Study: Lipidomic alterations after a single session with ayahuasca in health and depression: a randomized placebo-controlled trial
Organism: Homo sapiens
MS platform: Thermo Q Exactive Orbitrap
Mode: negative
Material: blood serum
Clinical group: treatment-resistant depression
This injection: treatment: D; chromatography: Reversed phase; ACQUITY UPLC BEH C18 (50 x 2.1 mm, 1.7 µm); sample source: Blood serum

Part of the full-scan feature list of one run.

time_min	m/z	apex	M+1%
8.04	165.0407	8.9e4	-
8.05	568.2261	1.5e5	-
8.05	217.1080	1.4e5	-
8.07	351.2207	1.9e5	-
8.07	327.2541	1.3e5	-
8.07	382.0120	1.3e5	-
8.08	311.2955	5.0e5	-
8.08	216.9915	2.4e5	-
8.08	445.2673	1.8e5	-
8.08	685.6002	1.6e5	-
8.09	659.5501	4.5e5	-
8.09	137.0275	4.1e5	-
8.09	495.3174	1.4e5	-
8.09	598.2195	1.2e5	-
8.09	471.2624	1.1e5	-
8.09	413.2202	9.6e4	-
8.09	116.6989	9.3e4	-
8.10	465.0390	2.6e5	-
8.10	221.0665	2.3e5	-
8.10	747.5660	1.7e5	-
8.10	300.0808	1.4e5	-
8.10	599.2151	1.4e5	-
8.10	687.5396	1.2e5	-
8.10	264.9462	1.1e5	-
8.10	311.2593	1.1e5	-
8.10	178.0955	9.7e4	-
8.11	242.2207	4.4e5	-
8.11	141.0228	2.9e5	-
8.11	525.3091	1.4e5	-
8.11	255.1237	1.0e5	-
8.12	375.9958	1.4e5	-
8.12	625.2367	1.4e5	-
8.12	597.2563	1.4e5	-
8.12	257.1031	1.3e5	-
8.12	661.5502	1.2e5	-
8.14	466.2826	2.0e5	-
8.14	257.2398	1.3e5	-
8.14	377.0033	1.1e5	-
8.15	248.0799	1.7e5	-
8.16	168.0196	1.6e5	-
8.16	588.3071	1.5e5	-
8.16	440.2503	1.4e5	-
8.16	466.5761	1.1e5	-
8.16	259.1188	8.4e4	-
8.17	465.0343	2.7e5	-
8.17	201.0769	1.6e5	-
8.17	283.1917	1.5e5	-
8.17	375.8942	1.4e5	-
8.17	463.2933	1.4e5	-
8.17	549.2592	1.4e5	-
8.17	375.1662	1.4e5	-
8.19	216.9917	2.8e5	-
8.19	299.1498	1.5e5	-
8.19	229.1443	1.4e5	-
8.19	445.2427	1.3e5	-
8.19	132.9234	1.1e5	-
8.19	140.9128	1.1e5	-
8.20	241.1446	1.5e5	-
8.20	224.9929	1.4e5	-
8.20	157.0505	1.2e5	-
8.20	112.9822	1.2e5	-
8.20	301.0777	1.1e5	-
8.20	431.2285	1.1e5	-
8.20	407.1864	1.0e5	-
8.20	488.2915	9.2e4	-
8.21	465.5699	3.3e5	-
8.21	253.2172	3.1e5	-
8.21	187.0975	2.5e5	-
8.21	345.1553	1.4e5	-
8.21	125.0431	1.2e5	-
8.21	390.2959	1.2e5	-
8.21	437.0253	1.1e5	-
8.21	291.0077	1.1e5	-
8.22	857.5187	3.9e5	56
8.22	156.9809	2.0e5	-
8.22	283.1554	1.2e5	-
8.22	465.2443	1.1e5	-
8.22	285.2071	1.1e5	-
8.22	366.8857	9.7e4	-
8.23	434.9324	1.7e5	-
8.23	127.0400	1.4e5	-
8.23	168.0302	1.3e5	-
8.23	403.3243	1.1e5	-
8.25	522.2385	2.8e5	-
8.25	182.9886	1.5e5	-
8.25	408.2862	1.2e5	-
8.26	267.2329	2.2e5	-
8.26	183.0329	1.6e5	-
8.26	221.0666	1.3e5	-
8.27	833.5185	2.4e5	-
8.27	211.1339	1.8e5	-
8.27	373.1863	1.8e5	-
8.27	814.5609	1.5e5	-
8.27	203.0295	1.4e5	-
8.27	423.2598	1.3e5	-
8.27	323.2204	1.1e5	-
8.28	330.8927	2.0e5	-
8.28	285.0262	1.9e5	-
8.28	270.2522	1.7e5	-
8.28	227.1653	1.5e5	-
